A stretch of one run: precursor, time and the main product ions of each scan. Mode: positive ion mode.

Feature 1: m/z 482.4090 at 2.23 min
weak, <20%: 465.127, 465.386, 465.363, 283.047, 133.085, 223.065, 281.050
strong, >20%: 482.406, 283.176, 357.069

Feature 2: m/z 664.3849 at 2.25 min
weak, <20%: 517.213, 591.310, 527.294, 105.074, 535.216, 295.114, 647.328
strong, >20%: 647.363, 664.378, 535.239

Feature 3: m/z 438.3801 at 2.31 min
weak, <20%: 256.962, 89.061, 378.233, 421.230, 257.963, 177.109
strong, >20%: 438.379, 239.149, 421.353, 133.086

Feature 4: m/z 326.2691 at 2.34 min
weak, <20%: 149.025, 180.984, 88.112, 309.266
strong, >20%: 326.272, 308.266, 298.995, 309.227, 309.211, 265.986

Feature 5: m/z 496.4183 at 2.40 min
weak, <20%: 133.086, 89.061, 177.114, 374.937, 239.154, 461.308, 285.279
strong, >20%: 496.422, 283.175, 479.395

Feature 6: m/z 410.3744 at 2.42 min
weak, <20%: 410.374, 393.322, 279.163, 261.145, 115.075, 113.135, 167.038, 375.214
strong, >20%: 149.023, 393.223

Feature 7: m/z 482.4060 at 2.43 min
weak, <20%: 465.374, 133.085, 89.062, 177.115, 283.050, 223.062, 195.120, 421.978
strong, >20%: 482.403, 283.175

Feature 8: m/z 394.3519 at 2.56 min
weak, <20%: 133.087, 229.931, 89.061, 149.021, 313.259, 332.040, 289.988
strong, >20%: 195.123, 377.326, 394.349

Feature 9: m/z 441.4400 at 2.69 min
weak, <20%: 321.213, 364.191, 260.965, 320.986, 278.972
strong, >20%: 88.113, 441.434, 172.941, 381.250, 214.954

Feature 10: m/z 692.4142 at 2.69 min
weak, <20%: 563.254, 119.087, 545.241, 541.313, 295.115, 619.334, 545.261, 259.172
strong, >20%: 675.388, 692.412

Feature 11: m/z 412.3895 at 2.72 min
weak, <20%: 88.114, 395.229, 377.189, 149.024, 395.386, 395.321, 102.126, 377.169
strong, >20%: 412.387, 59.063

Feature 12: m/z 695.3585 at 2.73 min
weak, <20%: 579.538, 410.806, 527.018, 59.061
strong, >20%: 695.353, 580.546

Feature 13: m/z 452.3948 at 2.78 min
weak, <20%: 133.086, 89.059, 293.182, 435.260, 417.326, 149.026, 195.119
strong, >20%: 452.395, 239.148, 435.366

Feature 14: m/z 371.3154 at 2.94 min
strong, >20%: 268.978, 355.070, 268.265, 59.063, 129.056, 354.362, 353.299, 166.954, 267.007, 184.959

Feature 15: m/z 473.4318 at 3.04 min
weak, <20%: 413.264, 456.259, 413.058, 88.077, 309.208, 351.006, 328.221, 353.185
strong, >20%: 88.113, 473.430

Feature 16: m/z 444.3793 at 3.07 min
weak, <20%: 309.214, 384.247, 175.918, 427.304, 328.218, 235.975, 217.964
strong, >20%: 444.381, 59.063, 310.211

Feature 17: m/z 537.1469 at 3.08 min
weak, <20%: 434.954, 504.111, 214.955
strong, >20%: 371.101, 372.940, 417.154, 281.057, 390.944, 355.069, 414.958

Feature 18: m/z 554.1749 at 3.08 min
weak, <20%: 554.174, 281.051, 266.998, 537.145, 297.083, 207.031, 285.009
strong, >20%: 371.101, 355.070, 223.063

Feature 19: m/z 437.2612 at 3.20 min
weak, <20%: 420.312, 316.977, 59.063, 351.308, 317.012, 377.022, 377.045, 334.992
strong, >20%: 256.967, 274.981

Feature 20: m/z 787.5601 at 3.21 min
weak, <20%: 309.210, 653.501, 383.247, 635.494, 327.220, 401.258, 461.280
strong, >20%: 787.558, 443.269, 727.539

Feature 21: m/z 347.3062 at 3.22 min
weak, <20%: 95.087, 330.081, 227.000, 98.994
strong, >20%: 329.302, 287.226, 347.306, 267.158, 330.010, 327.295

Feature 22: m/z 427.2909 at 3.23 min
weak, <20%: 391.346, 127.027, 409.265, 157.031, 115.022, 341.041, 193.055
strong, >20%: 175.046, 293.229

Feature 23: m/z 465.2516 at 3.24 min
weak, <20%: 385.290, 59.062
strong, >20%: 465.248

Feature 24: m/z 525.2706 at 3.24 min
weak, <20%: 391.214, 213.001, 451.217, 469.223, 447.233, 275.048, 367.284, 483.257
strong, >20%: 465.248, 525.267

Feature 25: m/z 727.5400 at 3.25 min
weak, <20%: 383.252, 667.517, 327.217, 555.396, 563.209
strong, >20%: 727.537, 653.501, 309.210, 635.490, 401.258

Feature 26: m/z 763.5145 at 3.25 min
weak, <20%: 309.209, 635.492, 383.248, 401.255, 419.223, 327.224, 419.266
strong, >20%: 763.511, 727.535, 653.500

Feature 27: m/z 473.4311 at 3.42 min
weak, <20%: 414.267, 413.296
strong, >20%: 413.265, 88.113, 473.433

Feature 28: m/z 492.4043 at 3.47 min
weak, <20%: 307.110, 251.047, 432.281, 372.253, 325.217
strong, >20%: 102.128, 475.298, 492.405, 363.172, 419.233

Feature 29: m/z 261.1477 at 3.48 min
weak, <20%: 99.980, 160.002, 200.962, 159.032, 244.130, 201.064
strong, >20%: 98.976, 158.995, 140.000, 141.006

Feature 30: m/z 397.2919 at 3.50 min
weak, <20%: 155.029, 149.023, 256.962, 150.027, 380.210, 216.952, 379.300
strong, >20%: 397.292, 285.166, 173.042

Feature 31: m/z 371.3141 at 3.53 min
weak, <20%: 111.044, 268.978, 59.063, 101.061
strong, >20%: 371.319, 129.053, 241.181, 259.189, 147.067, 354.359

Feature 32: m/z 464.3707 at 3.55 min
strong, >20%: 429.090, 74.099, 447.104, 447.345, 333.971, 207.035, 341.011, 447.127, 149.043, 88.125

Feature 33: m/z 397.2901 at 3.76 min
weak, <20%: 149.022, 155.030, 256.963, 303.180, 150.025, 274.976, 216.947
strong, >20%: 397.293, 173.039, 285.168

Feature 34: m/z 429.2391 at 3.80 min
weak, <20%: 383.329, 369.196, 412.338, 281.022, 306.957, 59.066, 368.986, 341.017, 387.209
strong, >20%: 429.239

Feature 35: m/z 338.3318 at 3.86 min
weak, <20%: 303.297, 321.271, 321.183, 256.261, 217.969, 95.084, 83.088, 84.090
strong, >20%: 338.334, 321.308

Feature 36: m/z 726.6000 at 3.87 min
weak, <20%: 279.159, 167.033, 726.591, 261.148, 113.133, 413.265, 414.264, 336.133
strong, >20%: 391.283, 149.023

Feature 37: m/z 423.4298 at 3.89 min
weak, <20%: 214.992, 88.077, 233.001, 279.167, 257.006, 172.944, 214.957, 303.001, 406.316
strong, >20%: 88.113

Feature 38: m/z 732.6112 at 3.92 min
weak, <20%: 285.167, 173.042, 342.335, 396.294, 414.303, 303.175, 184.074
strong, >20%: 397.293, 732.611, 415.301

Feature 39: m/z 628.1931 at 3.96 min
weak, <20%: 281.051, 429.088, 341.017, 266.998, 297.083
strong, >20%: 371.101, 355.070, 628.193, 445.119, 223.063

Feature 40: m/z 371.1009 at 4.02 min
strong, >20%: 268.978, 129.054, 268.264, 355.072, 354.339, 59.064, 266.998, 147.066, 241.180, 111.044

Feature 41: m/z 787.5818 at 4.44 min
weak, <20%: 285.164, 173.042, 727.180, 397.251, 396.298, 450.346, 149.022, 662.102
strong, >20%: 397.292, 415.302

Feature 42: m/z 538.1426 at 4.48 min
weak, <20%: 225.043, 297.082, 503.104, 209.011
strong, >20%: 223.064, 281.051, 521.118, 538.144, 299.061, 207.033

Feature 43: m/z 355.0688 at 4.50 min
weak, <20%: 303.303, 135.117, 83.087, 69.072, 149.132, 97.102, 121.101, 57.073
strong, >20%: 338.342, 321.315

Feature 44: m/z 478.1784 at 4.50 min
weak, <20%: 221.083, 207.032
strong, >20%: 371.102, 355.069, 88.113, 281.051, 297.081, 478.177, 223.064, 266.998

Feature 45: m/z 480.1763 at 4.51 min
strong, >20%: 373.098, 420.332, 357.066, 283.047, 480.176, 281.051, 223.062, 225.055, 268.988, 299.074

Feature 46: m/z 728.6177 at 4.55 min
weak, <20%: 279.159, 167.034, 261.149, 113.133, 728.618, 71.088, 390.042
strong, >20%: 391.284, 149.023

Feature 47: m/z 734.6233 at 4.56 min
weak, <20%: 285.167, 397.402, 396.398, 173.044, 327.075, 59.063, 149.022
strong, >20%: 397.292, 734.626, 415.303

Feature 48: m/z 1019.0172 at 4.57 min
weak, <20%: 1019.017, 343.348, 680.687
strong, >20%: 344.350, 681.684

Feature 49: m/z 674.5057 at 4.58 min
weak, <20%: 561.058, 510.234, 337.203, 545.296, 492.261, 303.304
strong, >20%: 338.340, 674.499, 337.310, 337.253

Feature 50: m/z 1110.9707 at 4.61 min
weak, <20%: 454.319, 376.288, 394.299, 771.181
strong, >20%: 773.641, 436.309, 1110.971

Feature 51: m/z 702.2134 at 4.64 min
weak, <20%: 341.015, 281.053, 223.063, 667.172, 297.081
strong, >20%: 702.214, 355.070, 371.101, 429.088, 445.118

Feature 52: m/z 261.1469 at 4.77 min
weak, <20%: 141.055, 141.038, 98.991
strong, >20%: 98.976, 159.996, 99.979, 159.029, 141.008, 140.002, 201.063

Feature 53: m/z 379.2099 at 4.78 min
weak, <20%: 256.959, 275.012, 256.887, 214.991
strong, >20%: 214.954, 276.963, 258.958, 172.943, 149.021, 232.968

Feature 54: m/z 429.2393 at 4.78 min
weak, <20%: 369.190, 341.016
strong, >20%: 429.243, 383.330

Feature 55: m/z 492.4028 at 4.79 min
weak, <20%: 363.175, 419.231, 307.112, 251.048, 325.217, 419.257, 363.161
strong, >20%: 102.128, 492.405, 475.294

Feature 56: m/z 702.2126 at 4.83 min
weak, <20%: 281.051, 223.063, 667.174, 297.083
strong, >20%: 702.212, 355.070, 371.101, 445.120, 429.089, 341.018

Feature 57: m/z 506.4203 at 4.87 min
weak, <20%: 445.961, 406.025, 405.207, 267.275, 377.186
strong, >20%: 88.113, 506.415

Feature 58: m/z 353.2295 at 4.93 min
weak, <20%: 336.326, 233.105, 293.186
strong, >20%: 353.227

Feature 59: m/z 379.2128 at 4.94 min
weak, <20%: 258.970
strong, >20%: 214.953, 258.952, 256.961, 275.012, 149.021, 274.981, 318.973, 257.003, 276.982

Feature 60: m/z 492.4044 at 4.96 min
weak, <20%: 307.112, 251.046, 60.083, 363.195, 88.112
strong, >20%: 102.128, 492.406, 475.299, 363.172, 419.233

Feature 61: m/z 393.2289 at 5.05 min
weak, <20%: 168.037, 167.034, 169.039, 281.165, 280.163, 71.088, 113.133
strong, >20%: 149.023, 150.027, 151.029

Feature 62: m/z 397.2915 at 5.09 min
weak, <20%: 216.939, 262.158
strong, >20%: 380.354, 173.040, 285.164, 155.031, 149.021, 256.966, 335.032, 101.059

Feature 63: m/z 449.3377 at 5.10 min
weak, <20%: 344.941, 256.962, 280.995, 250.834
strong, >20%: 449.333, 59.063

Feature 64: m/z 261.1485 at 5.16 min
weak, <20%: 141.007, 160.039, 141.039, 201.005
strong, >20%: 98.976, 139.999, 99.979, 159.998, 158.996, 201.027

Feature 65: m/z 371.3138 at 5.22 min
weak, <20%: 353.204, 311.187, 266.994, 354.369
strong, >20%: 268.976, 268.261, 129.054, 355.067, 59.062, 166.950

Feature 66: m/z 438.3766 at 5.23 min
weak, <20%: 256.963, 133.087, 89.062, 415.301, 290.021, 173.042
strong, >20%: 239.148, 438.375, 421.348, 397.296

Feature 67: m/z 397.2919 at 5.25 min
weak, <20%: 256.966, 380.324, 380.220, 150.025, 352.361, 155.032
strong, >20%: 397.295, 285.167, 173.042, 149.023

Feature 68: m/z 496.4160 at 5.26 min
weak, <20%: 455.315, 89.061, 479.396, 133.086, 399.309, 479.451, 377.132
strong, >20%: 496.420, 283.174, 414.261

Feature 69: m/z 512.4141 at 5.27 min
weak, <20%: 122.085, 177.114, 89.062, 212.988
strong, >20%: 512.411, 327.203

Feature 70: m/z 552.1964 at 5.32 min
strong, >20%: 223.064, 445.119, 281.050, 355.069, 429.088, 552.195, 371.100, 207.031, 341.017, 225.042

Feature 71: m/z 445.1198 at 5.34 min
weak, <20%: 297.029, 356.921
strong, >20%: 429.092, 341.022, 296.992, 324.986, 445.113, 262.946, 262.927, 340.912

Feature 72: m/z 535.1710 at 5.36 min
weak, <20%: 472.916, 352.878, 370.918, 310.894, 475.105
strong, >20%: 414.957, 256.967, 432.962, 474.990, 475.300

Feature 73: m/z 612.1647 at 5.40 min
weak, <20%: 595.130, 371.102, 373.085, 207.034
strong, >20%: 612.161, 355.069, 281.051, 297.082, 223.062, 299.061

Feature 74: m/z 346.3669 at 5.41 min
weak, <20%: 329.001, 253.003, 329.258, 286.218, 98.984, 329.086, 311.222, 293.200, 176.993
strong, >20%: 346.364

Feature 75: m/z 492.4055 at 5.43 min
weak, <20%: 307.113, 251.044, 60.083, 397.077, 88.113
strong, >20%: 102.128, 492.403, 363.170, 475.298, 419.236

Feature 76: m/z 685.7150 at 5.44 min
weak, <20%: 563.318, 496.401, 366.363, 625.313, 320.239, 565.294
strong, >20%: 346.365, 685.715

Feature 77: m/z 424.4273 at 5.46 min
weak, <20%: 407.340, 195.126, 215.988, 177.109, 149.033
strong, >20%: 59.063, 424.425, 239.151

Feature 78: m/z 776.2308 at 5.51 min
weak, <20%: 429.089, 741.193, 503.107, 281.051, 341.017, 297.083
strong, >20%: 776.230, 355.070, 371.101, 445.120

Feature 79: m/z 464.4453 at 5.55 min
weak, <20%: 141.164, 74.098, 429.084, 289.180, 307.186, 282.275
strong, >20%: 447.348, 464.440, 264.270, 149.023

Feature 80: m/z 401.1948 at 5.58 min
weak, <20%: 289.069, 341.090, 314.964, 383.328, 240.230, 366.347, 149.022, 296.954, 59.066
strong, >20%: 401.192

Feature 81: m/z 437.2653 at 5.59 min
weak, <20%: 316.980, 418.936, 377.124, 334.987, 88.115, 377.322
strong, >20%: 256.963, 274.978, 317.014, 59.062

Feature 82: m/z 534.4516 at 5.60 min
weak, <20%: 504.232, 439.117, 143.119, 412.109, 363.171
strong, >20%: 88.114, 534.446, 397.048, 223.138

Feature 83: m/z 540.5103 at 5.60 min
weak, <20%: 209.025
strong, >20%: 540.508, 327.196, 523.422, 177.112, 372.977, 59.064, 133.091, 89.062, 281.052

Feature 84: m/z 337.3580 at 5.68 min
weak, <20%: 266.187, 301.231
strong, >20%: 337.357, 279.096, 214.952, 209.137, 216.951, 59.063, 256.968, 319.236

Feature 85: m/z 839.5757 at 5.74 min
weak, <20%: 839.574, 822.549
strong, >20%: 579.534

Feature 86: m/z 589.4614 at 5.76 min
weak, <20%: 59.063, 470.358, 199.163, 59.077, 487.357, 199.058
strong, >20%: 589.457

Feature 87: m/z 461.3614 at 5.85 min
weak, <20%: 444.275, 443.130, 401.043, 381.348, 359.021, 313.056, 252.940, 85.102
strong, >20%: 461.367, 400.968

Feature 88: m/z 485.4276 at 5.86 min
strong, >20%: 485.430, 214.991, 172.978, 59.061, 277.030, 233.002, 215.026, 302.978, 260.964, 190.992

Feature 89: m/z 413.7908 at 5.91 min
weak, <20%: 301.138, 404.787, 162.946, 264.268, 396.386, 88.113, 302.144, 189.016, 180.959
strong, >20%: 413.792

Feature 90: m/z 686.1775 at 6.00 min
weak, <20%: 355.070, 429.088, 297.082
strong, >20%: 686.186, 579.105, 563.077, 651.141, 669.156, 475.004, 281.051

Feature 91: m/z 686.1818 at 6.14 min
weak, <20%: 429.086, 223.065, 297.083, 373.082, 669.156, 341.018
strong, >20%: 686.183, 355.069, 371.102, 281.052

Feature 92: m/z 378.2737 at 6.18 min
weak, <20%: 162.946, 264.268, 257.968, 256.964, 180.960, 240.030, 274.974, 136.931
strong, >20%: 378.275, 369.267

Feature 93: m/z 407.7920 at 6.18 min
weak, <20%: 378.771, 279.154, 264.273, 222.028, 162.943
strong, >20%: 149.023, 378.278, 391.280, 369.267, 167.034

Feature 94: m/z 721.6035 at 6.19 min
weak, <20%: 186.078, 185.076, 187.086, 718.599, 665.513, 703.584, 540.531, 664.537
strong, >20%: 721.602, 184.073

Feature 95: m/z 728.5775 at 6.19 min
weak, <20%: 699.031, 264.271, 718.553, 534.526, 516.508
strong, >20%: 717.592, 728.577, 680.496, 184.073, 556.504

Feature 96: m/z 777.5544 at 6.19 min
weak, <20%: 718.592, 184.074, 777.562, 739.569, 747.550, 680.495, 185.076, 371.099, 718.018
strong, >20%: 719.594

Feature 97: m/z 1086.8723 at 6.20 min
weak, <20%: 184.074, 680.495, 718.586, 740.581, 863.530, 728.588, 556.509
strong, >20%: 717.592, 1086.866, 739.571

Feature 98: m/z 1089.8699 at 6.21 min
weak, <20%: 741.586, 740.564, 681.503, 680.503, 664.518, 664.537, 740.595
strong, >20%: 1089.881, 739.567, 723.590

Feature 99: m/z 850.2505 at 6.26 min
weak, <20%: 445.120, 815.213, 429.088, 341.018, 281.051, 503.108, 519.139
strong, >20%: 850.249, 355.070, 371.101

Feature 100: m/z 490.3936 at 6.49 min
weak, <20%: 371.243, 473.148, 83.091, 391.282, 55.058, 100.134, 370.048, 149.025
strong, >20%: 490.388, 100.113

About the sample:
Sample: method: reversed phase LC-QTOF; run type: standard; material: lipid standards
Dataset: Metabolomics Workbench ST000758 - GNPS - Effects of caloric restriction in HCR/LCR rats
